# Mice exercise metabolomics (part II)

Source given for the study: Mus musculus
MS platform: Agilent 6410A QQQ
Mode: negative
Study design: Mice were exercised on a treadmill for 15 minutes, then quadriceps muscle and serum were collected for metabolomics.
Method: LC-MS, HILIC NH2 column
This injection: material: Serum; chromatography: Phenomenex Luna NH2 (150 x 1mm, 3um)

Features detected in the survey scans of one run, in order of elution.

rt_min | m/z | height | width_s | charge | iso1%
3.00 | 723.537 | 1.5e3 | 4 | - | -
3.00 | 121.032 | 1.4e3 | 8 | - | -
3.00 | 134.071 | 1.2e3 | 11 | - | -
3.00 | 876.615 | 1.1e3 | 12 | 1 | 61
3.00 | 824.556 | 9.9e2 | 12 | - | -
3.00 | 394.974 | 9.4e2 | 11 | - | -
3.02 | 777.562 | 3.1e3 | 10 | - | -
3.02 | 886.608 | 2.3e3 | 9 | 1 | 59
3.02 | 862.609 | 2.2e3 | 12 | 1 | 62
3.02 | 802.563 | 1.2e3 | 8 | - | -
3.02 | 280.983 | 1.2e3 | 30 | - | -
3.02 | 241.217 | 1.2e3 | 53 | - | -
3.03 | 163.062 | 1.8e3 | 33 | - | -
3.03 | 395.255 | 1.4e3 | 6 | - | -
3.03 | 351.221 | 1.1e3 | 10 | - | -
3.03 | 244.065 | 1.0e3 | 11 | - | -
3.05 | 834.577 | 1.7e3 | 14 | 1 | 72
3.05 | 494.968 | 1.3e3 | 37 | - | -
3.05 | 544.965 | 1.3e3 | 41 | - | -
3.05 | 451.453 | 9.2e2 | 8 | - | -
3.07 | 321.209 | 2.3e3 | 6 | 1 | 20
3.07 | 199.171 | 1.2e3 | 79 | - | -
3.07 | 498.264 | 1.0e3 | 11 | - | -
3.08 | 337.205 | 2.1e3 | 10 | - | -
3.08 | 307.197 | 2.0e3 | 8 | - | -
3.08 | 735.527 | 1.3e3 | 4 | - | -
3.10 | 733.503 | 2.9e3 | 11 | 1 | 48
3.10 | 307.195 | 2.3e3 | 11 | - | -
3.10 | 381.241 | 2.0e3 | 11 | 1 | 31
3.10 | 759.519 | 1.6e3 | 7 | - | -
3.10 | 271.085 | 1.2e3 | 7 | - | -
3.10 | 669.474 | 8.9e2 | 8 | - | -
3.12 | 906.635 | 3.2e3 | 11 | 1 | 60
3.12 | 743.492 | 3.2e3 | 10 | - | -
3.12 | 904.621 | 1.6e3 | 13 | 1 | 60
3.12 | 803.466 | 1.2e3 | 6 | - | -
3.12 | 744.954 | 1.0e3 | 52 | - | -
3.13 | 806.530 | 3.1e3 | 7 | - | -
3.13 | 367.227 | 2.2e3 | 10 | 1 | 23
3.13 | 734.501 | 1.3e3 | 12 | - | -
3.13 | 808.535 | 1.2e3 | 14 | - | -
3.13 | 444.973 | 1.2e3 | 40 | - | -
3.15 | 878.604 | 2.0e3 | 13 | 1 | 65
3.15 | 230.987 | 1.6e3 | 40 | - | -
3.15 | 395.390 | 1.5e3 | 8 | 1 | 35
3.15 | 707.483 | 1.4e3 | 12 | - | -
3.15 | 717.483 | 1.4e3 | 8 | 1 | 49
3.15 | 177.046 | 1.2e3 | 10 | - | -
3.15 | 411.243 | 1.1e3 | 7 | - | -
3.15 | 435.211 | 8.9e2 | 13 | - | -
3.17 | 323.192 | 2.1e3 | 9 | - | -
3.17 | 850.568 | 1.5e3 | 9 | 1 | 68
3.18 | 693.472 | 3.9e3 | 11 | 1 | 48
3.18 | 777.552 | 1.4e3 | 17 | - | -
3.18 | 892.628 | 1.4e3 | 22 | 1 | 46
3.18 | 223.083 | 1.3e3 | 8 | - | -
3.18 | 199.038 | 1.1e3 | 33 | - | -
3.18 | 794.952 | 1.0e3 | 29 | - | -
3.18 | 705.467 | 8.8e2 | 12 | - | -
3.20 | 353.203 | 4.0e3 | 6 | - | -
3.20 | 134.074 | 2.4e3 | 26 | - | -
3.20 | 261.058 | 2.0e3 | 59 | - | -
3.20 | 397.226 | 1.6e3 | 10 | 1 | 31
3.20 | 238.086 | 1.2e3 | 24 | - | -
3.20 | 537.254 | 9.6e2 | 10 | - | -
3.22 | 793.542 | 2.2e3 | 18 | - | -
3.22 | 269.056 | 2.0e3 | 32 | - | -
3.22 | 280.165 | 1.8e3 | 11 | - | -
3.22 | 817.542 | 1.6e3 | 20 | - | -
3.22 | 380.977 | 1.4e3 | 34 | - | -
3.22 | 244.068 | 1.3e3 | 16 | - | -
3.22 | 129.092 | 9.4e2 | 164 | - | -
3.22 | 441.250 | 8.9e2 | 10 | - | -
3.23 | 141.018 | 1.7e3 | 81 | - | -
3.23 | 383.352 | 1.7e3 | 9 | 1 | 28
3.23 | 583.266 | 1.6e3 | 10 | - | -
3.23 | 151.060 | 1.5e3 | 44 | - | -
3.23 | 250.145 | 1.5e3 | 7 | - | -
3.23 | 178.064 | 1.2e3 | 26 | - | -
3.25 | 330.978 | 1.6e3 | 17 | - | -
3.25 | 287.159 | 1.5e3 | 7 | - | -
3.25 | 349.204 | 1.5e3 | 12 | - | -
3.25 | 765.542 | 1.4e3 | 19 | - | -
3.25 | 836.534 | 1.1e3 | 18 | - | -
3.25 | 223.085 | 1.1e3 | 24 | - | -
3.27 | 367.358 | 3.9e3 | 10 | 1 | 40
3.27 | 641.466 | 1.3e3 | 11 | 1 | 43
3.27 | 271.077 | 1.2e3 | 10 | - | -
3.27 | 381.375 | 1.2e3 | 8 | - | -
3.27 | 199.805 | 1.1e3 | 34 | - | -
3.27 | 465.304 | 1.1e3 | 17 | 1 | 50
3.27 | 233.077 | 9.9e2 | 28 | - | -
3.28 | 394.976 | 1.2e3 | 31 | - | -
3.28 | 225.082 | 1.0e3 | 73 | - | -
3.30 | 134.895 | 2.5e3 | 23 | - | -
3.30 | 509.219 | 2.0e3 | 9 | - | -
3.30 | 143.044 | 1.1e3 | 21 | - | -
3.30 | 417.072 | 9.9e2 | 25 | - | -
3.30 | 677.446 | 9.9e2 | 12 | - | -
3.30 | 431.107 | 9.1e2 | 7 | - | -
3.32 | 794.545 | 2.4e3 | 20 | - | -
3.32 | 180.991 | 1.7e3 | 32 | - | -
3.32 | 353.341 | 1.3e3 | 10 | 1 | 33
3.32 | 385.140 | 1.1e3 | 10 | - | -
3.32 | 430.974 | 1.0e3 | 28 | - | -
3.33 | 818.566 | 2.1e3 | 22 | 1 | 58
3.33 | 328.183 | 1.7e3 | 10 | - | -
3.33 | 278.058 | 1.1e3 | 6 | - | -
3.33 | 559.275 | 8.7e2 | 10 | - | -
3.33 | 194.989 | 8.6e2 | 26 | - | -
3.35 | 383.142 | 2.7e3 | 11 | - | -
3.37 | 197.808 | 2.2e3 | 41 | - | -
3.37 | 165.077 | 1.9e3 | 54 | - | -
3.37 | 365.341 | 1.8e3 | 10 | - | -
3.37 | 280.046 | 1.5e3 | 6 | - | -
3.37 | 274.056 | 1.4e3 | 26 | - | -
3.37 | 121.032 | 1.3e3 | 16 | - | -
3.37 | 272.057 | 1.1e3 | 23 | - | -
3.37 | 892.619 | 8.7e2 | 12 | - | -
3.38 | 249.036 | 2.7e3 | 48 | - | -
3.38 | 527.394 | 1.6e3 | 13 | 1 | 34
3.38 | 208.934 | 8.8e2 | 14 | - | -
3.40 | 258.075 | 3.3e3 | 23 | - | -
3.40 | 339.326 | 3.2e3 | 12 | 1 | 26
3.40 | 367.107 | 2.4e3 | 13 | - | -
3.40 | 195.811 | 1.8e3 | 27 | - | -
3.40 | 563.371 | 1.4e3 | 11 | - | -
3.40 | 184.018 | 1.4e3 | 11 | - | -
3.40 | 136.892 | 9.8e2 | 25 | - | -
3.40 | 736.519 | 9.3e2 | 16 | - | -
3.40 | 366.110 | 8.9e2 | 12 | - | -
3.40 | 491.232 | 8.7e2 | 9 | - | -
3.42 | 369.126 | 2.8e3 | 9 | 1 | 28
3.42 | 260.072 | 1.2e3 | 24 | - | -
3.42 | 397.329 | 1.1e3 | 14 | - | -
3.42 | 286.103 | 9.7e2 | 89 | - | -
3.42 | 485.138 | 8.7e2 | 9 | - | -
3.43 | 222.098 | 1.8e3 | 25 | - | -
3.43 | 338.315 | 1.6e3 | 12 | - | -
3.43 | 130.993 | 1.4e3 | 39 | - | -
3.43 | 131.033 | 1.1e3 | 12 | - | -
3.43 | 344.979 | 9.1e2 | 50 | - | -
3.43 | 341.270 | 8.8e2 | 8 | - | -
3.45 | 193.059 | 3.0e3 | 28 | - | -
3.45 | 218.035 | 2.2e3 | 23 | - | -
3.45 | 388.251 | 1.6e3 | 9 | - | -
3.45 | 219.043 | 1.4e3 | 18 | - | -
3.47 | 280.982 | 1.8e3 | 17 | - | -
3.47 | 177.043 | 1.3e3 | 55 | - | -
3.47 | 537.338 | 1.1e3 | 17 | - | -
3.47 | 430.975 | 8.7e2 | 16 | - | -
3.48 | 525.379 | 1.3e3 | 12 | - | -
3.48 | 923.572 | 1.1e3 | 5 | 1 | 73
3.48 | 383.319 | 9.0e2 | 6 | - | -
3.50 | 500.367 | 1.7e3 | 15 | 1 | 28
3.50 | 369.302 | 9.9e2 | 18 | - | -
3.52 | 535.341 | 2.6e3 | 11 | 1 | 31
3.52 | 242.078 | 1.9e3 | 37 | - | -
3.52 | 243.067 | 1.7e3 | 8 | - | -
3.52 | 222.100 | 1.5e3 | 6 | - | -
3.52 | 513.379 | 9.5e2 | 11 | - | -
3.53 | 967.515 | 2.5e3 | 17 | 1 | 50
3.53 | 275.168 | 1.5e3 | 13 | - | -
3.53 | 323.173 | 1.3e3 | 14 | - | -
3.55 | 357.281 | 2.0e3 | 11 | 1 | 37
3.55 | 362.238 | 1.8e3 | 10 | - | -
3.55 | 923.565 | 1.2e3 | 13 | - | -
3.55 | 219.046 | 8.8e2 | 8 | - | -
3.57 | 335.296 | 1.2e3 | 12 | - | -
3.58 | 333.277 | 2.8e3 | 11 | - | -
3.58 | 85.031 | 1.4e3 | 8 | - | -
3.58 | 298.282 | 1.2e3 | 14 | - | -
3.58 | 222.098 | 1.1e3 | 13 | - | -
3.60 | 915.583 | 1.8e3 | 18 | - | -
3.62 | 171.138 | 2.0e3 | 35 | - | -
3.62 | 485.346 | 1.9e3 | 15 | 1 | 26
3.62 | 271.085 | 1.3e3 | 16 | - | -
3.63 | 367.228 | 1.8e3 | 18 | - | -
3.65 | 945.513 | 3.1e3 | 34 | - | -
3.65 | 230.988 | 1.1e3 | 6 | - | -
3.67 | 143.037 | 1.4e3 | 54 | - | -
3.67 | 309.157 | 1.2e3 | 15 | - | -
3.67 | 209.072 | 1.2e3 | 32 | - | -
3.67 | 280.986 | 9.4e2 | 11 | - | -
3.67 | 283.133 | 9.0e2 | 8 | - | -
3.68 | 899.564 | 3.3e3 | 18 | 1 | 56
3.68 | 134.051 | 1.2e3 | 12 | - | -
3.68 | 219.044 | 9.2e2 | 12 | - | -
3.70 | 364.213 | 3.1e3 | 14 | - | -
3.70 | 379.250 | 1.6e3 | 16 | - | -
3.70 | 901.578 | 1.0e3 | 21 | 1 | 73
3.70 | 296.267 | 9.9e2 | 16 | - | -
3.72 | 507.298 | 2.1e3 | 10 | - | -
3.72 | 895.538 | 2.1e3 | 17 | 1 | 52
3.72 | 235.181 | 1.8e3 | 34 | - | -
3.73 | 897.552 | 2.0e3 | 19 | 1 | 56
3.75 | 295.265 | 4.0e3 | 15 | - | -
3.75 | 946.515 | 1.5e3 | 35 | 1 | 49
3.75 | 905.519 | 1.3e3 | 17 | 1 | 67
3.75 | 463.325 | 1.2e3 | 20 | 1 | 36
3.77 | 271.088 | 1.2e3 | 40 | - | -
3.77 | 509.323 | 9.4e2 | 17 | - | -
3.77 | 869.539 | 9.3e2 | 15 | - | -
3.78 | 341.211 | 2.0e3 | 13 | - | -
3.80 | 627.498 | 9.2e2 | 13 | 1 | 44
3.80 | 941.491 | 8.9e2 | 16 | 1 | 52
3.80 | 225.079 | 8.7e2 | 16 | - | -
3.82 | 181.072 | 4.1e3 | 59 | - | -
3.82 | 341.215 | 1.9e3 | 13 | - | -
3.82 | 249.150 | 1.3e3 | 10 | - | -
3.83 | 293.250 | 9.0e2 | 8 | - | -
3.85 | 377.236 | 4.4e3 | 10 | 1 | 26
3.85 | 113.025 | 3.5e3 | 59 | - | -
3.85 | 483.298 | 1.5e3 | 11 | - | -
3.85 | 171.103 | 1.2e3 | 9 | - | -
3.87 | 461.312 | 3.8e3 | 12 | 1 | 26
3.87 | 855.506 | 2.1e3 | 12 | 1 | 58
3.87 | 71.015 | 1.8e3 | 48 | - | -
3.87 | 241.078 | 8.7e2 | 18 | - | -
3.87 | 180.061 | 8.7e2 | 32 | - | -
3.88 | 847.538 | 1.5e3 | 12 | 1 | 67
3.88 | 875.543 | 1.2e3 | 12 | 1 | 61
3.88 | 239.074 | 9.1e2 | 4 | - | -
3.88 | 851.563 | 8.8e2 | 12 | 1 | 41
3.90 | 459.296 | 3.1e3 | 13 | 1 | 30
3.90 | 121.031 | 2.5e3 | 16 | - | -
3.90 | 823.537 | 1.6e3 | 7 | 1 | 53
3.90 | 895.525 | 1.3e3 | 13 | 1 | 43
3.90 | 893.495 | 9.7e2 | 10 | 1 | 51
3.92 | 268.235 | 2.3e3 | 12 | - | -
3.92 | 849.551 | 1.7e3 | 12 | 1 | 56
3.92 | 823.530 | 1.6e3 | 14 | 1 | 54
3.92 | 481.318 | 1.3e3 | 11 | - | -
3.93 | 375.221 | 2.1e3 | 12 | - | -
3.93 | 218.035 | 1.9e3 | 28 | - | -
3.93 | 195.811 | 1.3e3 | 17 | - | -
3.93 | 128.073 | 1.0e3 | 21 | - | -
3.93 | 819.508 | 8.7e2 | 15 | 1 | 64
3.95 | 201.024 | 3.9e3 | 9 | - | -
3.95 | 831.503 | 3.4e3 | 13 | 1 | 55
3.95 | 821.521 | 2.9e3 | 12 | 1 | 53
3.95 | 271.232 | 1.9e3 | 14 | - | -
3.95 | 840.556 | 1.4e3 | 19 | 1 | 37
3.95 | 230.988 | 1.2e3 | 12 | - | -
3.95 | 261.056 | 9.3e2 | 17 | - | -
3.97 | 435.297 | 4.1e3 | 14 | 1 | 31
3.97 | 130.993 | 2.1e3 | 15 | - | -
3.97 | 341.194 | 9.7e2 | 7 | - | -
3.97 | 1038.602 | 8.7e2 | 16 | - | -
3.98 | 190.020 | 2.1e3 | 10 | - | -
3.98 | 230.986 | 1.7e3 | 39 | - | -
3.98 | 291.213 | 1.4e3 | 7 | - | -
3.98 | 901.554 | 1.2e3 | 13 | - | -
3.98 | 265.219 | 9.5e2 | 9 | - | -
3.98 | 594.961 | 8.8e2 | 26 | - | -
4.00 | 265.216 | 9.9e2 | 18 | - | -
4.02 | 101.025 | 1.6e3 | 56 | - | -
4.02 | 280.985 | 9.3e2 | 6 | - | -
4.03 | 901.560 | 1.0e3 | 9 | - | -
4.03 | 261.057 | 1.0e3 | 50 | - | -
4.07 | 275.203 | 2.0e3 | 14 | - | -
4.08 | 171.139 | 1.7e3 | 35 | - | -
4.08 | 219.045 | 1.4e3 | 27 | - | -
4.12 | 377.088 | 2.5e3 | 7 | - | -
4.12 | 252.204 | 9.9e2 | 20 | - | -
4.15 | 369.120 | 4.0e3 | 20 | 1 | 14
4.15 | 343.228 | 2.8e3 | 17 | 1 | 29
4.15 | 239.200 | 1.1e3 | 11 | - | -
4.15 | 557.285 | 1.1e3 | 21 | - | -
4.15 | 417.070 | 9.5e2 | 9 | - | -
4.17 | 895.317 | 1.4e3 | 17 | 1 | 42
4.17 | 249.184 | 1.0e3 | 20 | - | -
4.17 | 215.166 | 9.2e2 | 15 | - | -
4.22 | 555.273 | 3.2e3 | 19 | 1 | 34
4.22 | 187.008 | 2.7e3 | 12 | - | -
4.22 | 239.197 | 1.3e3 | 10 | - | -
4.22 | 511.305 | 9.4e2 | 22 | - | -
4.22 | 345.242 | 9.1e2 | 24 | - | -
4.23 | 212.065 | 1.7e3 | 9 | - | -
4.23 | 114.032 | 1.1e3 | 31 | - | -
4.25 | 395.292 | 3.1e3 | 16 | 1 | 30
4.25 | 132.070 | 1.4e3 | 16 | - | -
4.27 | 195.140 | 1.8e3 | 16 | - | -
4.28 | 284.115 | 1.8e3 | 9 | - | -
4.30 | 791.543 | 1.9e3 | 74 | - | -
4.30 | 399.114 | 1.2e3 | 46 | - | -
4.32 | 190.018 | 2.4e3 | 87 | - | -
4.32 | 229.208 | 9.9e2 | 18 | - | -
4.33 | 510.291 | 1.5e3 | 20 | - | -
4.35 | 355.068 | 9.9e2 | 78 | - | -
4.37 | 225.186 | 2.8e3 | 18 | - | -
4.37 | 762.508 | 1.6e3 | 87 | - | -
4.37 | 130.991 | 1.3e3 | 19 | - | -
4.37 | 428.177 | 1.1e3 | 25 | - | -
4.38 | 319.228 | 3.1e3 | 18 | - | -
4.38 | 790.540 | 3.1e3 | 91 | - | -
4.42 | 746.512 | 1.2e3 | 63 | - | -
4.43 | 172.991 | 4.4e3 | 14 | - | -
4.43 | 507.273 | 2.6e3 | 18 | 1 | 28
4.43 | 483.272 | 2.4e3 | 22 | 1 | 36
4.43 | 226.187 | 9.3e2 | 17 | - | -
4.45 | 269.218 | 2.4e3 | 10 | - | -
4.45 | 284.117 | 2.1e3 | 63 | - | -
4.45 | 277.215 | 1.4e3 | 10 | - | -
4.45 | 243.063 | 1.4e3 | 32 | - | -
4.47 | 879.345 | 1.2e3 | 58 | 1 | 38
4.47 | 223.170 | 9.6e2 | 22 | - | -
4.48 | 280.983 | 1.0e3 | 13 | - | -
4.50 | 249.035 | 1.8e3 | 40 | - | -
4.50 | 317.211 | 1.0e3 | 19 | - | -
4.50 | 262.135 | 9.2e2 | 28 | - | -
4.52 | 132.067 | 1.8e3 | 36 | - | -
4.53 | 691.319 | 2.2e3 | 44 | - | -
4.53 | 90.046 | 1.3e3 | 46 | - | -
4.57 | 321.046 | 2.4e3 | 16 | 1 | 20
4.57 | 284.269 | 1.1e3 | 24 | - | -
4.57 | 167.040 | 9.0e2 | 25 | - | -
4.58 | 1085.524 | 1.7e3 | 44 | 1 | 38
4.58 | 1149.561 | 1.4e3 | 37 | - | -
4.58 | 299.258 | 1.4e3 | 24 | - | -
4.58 | 146.001 | 1.2e3 | 60 | - | -
4.58 | 274.054 | 9.5e2 | 39 | - | -
4.58 | 1197.105 | 8.9e2 | 14 | - | -
4.60 | 692.315 | 2.7e3 | 42 | - | -
4.60 | 243.065 | 9.9e2 | 8 | - | -
4.60 | 356.149 | 9.9e2 | 25 | - | -
4.62 | 342.137 | 2.3e3 | 11 | - | -
4.62 | 561.247 | 1.5e3 | 45 | 1 | 26
4.62 | 243.062 | 1.1e3 | 19 | - | -
4.63 | 297.109 | 4.2e3 | 53 | - | -
4.63 | 1150.058 | 1.9e3 | 37 | 1 | 46
4.63 | 125.019 | 1.8e3 | 34 | - | -
4.63 | 364.229 | 9.2e2 | 8 | - | -
4.65 | 1149.057 | 1.6e3 | 34 | - | -
4.65 | 1084.023 | 1.4e3 | 37 | - | -
4.65 | 821.387 | 1.0e3 | 38 | 1 | 42
4.67 | 168.036 | 3.9e3 | 62 | - | -
4.67 | 225.184 | 1.0e3 | 10 | - | -
4.68 | 1196.602 | 9.1e2 | 17 | - | -
4.70 | 428.178 | 1.4e3 | 33 | - | -
4.72 | 227.204 | 2.9e3 | 9 | - | -
4.72 | 295.228 | 1.7e3 | 48 | - | -
4.72 | 97.029 | 1.6e3 | 53 | - | -
4.72 | 560.249 | 1.0e3 | 39 | - | -
4.72 | 881.340 | 9.1e2 | 50 | - | -
4.72 | 693.317 | 8.9e2 | 46 | - | -
4.73 | 1083.525 | 3.6e3 | 41 | 1 | 64
4.73 | 262.131 | 9.6e2 | 24 | - | -
4.75 | 299.099 | 2.4e3 | 58 | - | -
4.75 | 792.548 | 9.1e2 | 31 | - | -
4.77 | 559.248 | 3.5e3 | 44 | - | -
4.77 | 188.987 | 2.9e3 | 10 | - | -
4.77 | 213.015 | 2.4e3 | 10 | - | -
4.77 | 1150.559 | 1.4e3 | 35 | - | -
4.77 | 1085.024 | 1.0e3 | 37 | - | -
4.78 | 213.018 | 1.9e3 | 11 | - | -
4.78 | 228.082 | 1.5e3 | 28 | - | -
4.87 | 244.138 | 1.8e3 | 20 | - | -
4.87 | 221.069 | 9.4e2 | 8 | - | -
4.90 | 130.994 | 1.2e3 | 23 | - | -
4.92 | 720.351 | 1.3e3 | 20 | - | -
4.93 | 280.985 | 9.4e2 | 19 | - | -
4.93 | 180.059 | 8.9e2 | 19 | - | -
4.95 | 895.320 | 1.4e3 | 61 | 1 | 45
4.95 | 341.101 | 1.2e3 | 23 | - | -
4.95 | 364.231 | 1.2e3 | 31 | - | -
4.97 | 458.213 | 2.3e3 | 33 | - | -
4.98 | 212.067 | 1.7e3 | 88 | - | -
5.00 | 342.135 | 2.3e3 | 25 | - | -
5.00 | 343.129 | 1.0e3 | 30 | - | -
5.00 | 345.093 | 9.6e2 | 6 | - | -
5.02 | 327.144 | 1.7e3 | 32 | - | -
5.02 | 460.214 | 9.2e2 | 25 | - | -
5.05 | 185.155 | 2.1e3 | 18 | - | -
5.05 | 292.169 | 1.7e3 | 41 | - | -
5.05 | 349.119 | 9.1e2 | 19 | - | -
5.07 | 271.228 | 1.3e3 | 26 | - | -
5.07 | 241.215 | 1.3e3 | 10 | - | -
5.08 | 115.073 | 1.8e3 | 14 | - | -
5.10 | 367.106 | 1.4e3 | 11 | - | -
5.12 | 221.154 | 2.5e3 | 19 | - | -
5.12 | 94.926 | 1.4e3 | 47 | - | -
5.12 | 330.154 | 1.3e3 | 18 | - | -
5.13 | 387.165 | 3.7e3 | 41 | - | -
5.13 | 147.083 | 1.2e3 | 24 | - | -
5.13 | 284.268 | 1.1e3 | 146 | - | -
5.13 | 388.145 | 9.0e2 | 7 | - | -
5.15 | 331.149 | 1.7e3 | 8 | - | -
5.15 | 488.251 | 1.6e3 | 28 | - | -
5.15 | 367.111 | 9.9e2 | 14 | - | -
5.17 | 239.078 | 4.2e3 | 40 | - | -
5.17 | 236.106 | 2.3e3 | 20 | - | -
5.17 | 121.029 | 9.8e2 | 9 | - | -
5.17 | 388.158 | 9.3e2 | 11 | - | -
5.18 | 165.075 | 4.0e3 | 29 | - | -
5.18 | 399.116 | 1.3e3 | 32 | - | -
5.18 | 180.060 | 1.1e3 | 16 | - | -
5.18 | 806.989 | 8.8e2 | 75 | - | -
5.20 | 554.211 | 1.6e3 | 32 | 1 | 26
5.20 | 185.156 | 1.2e3 | 14 | - | -
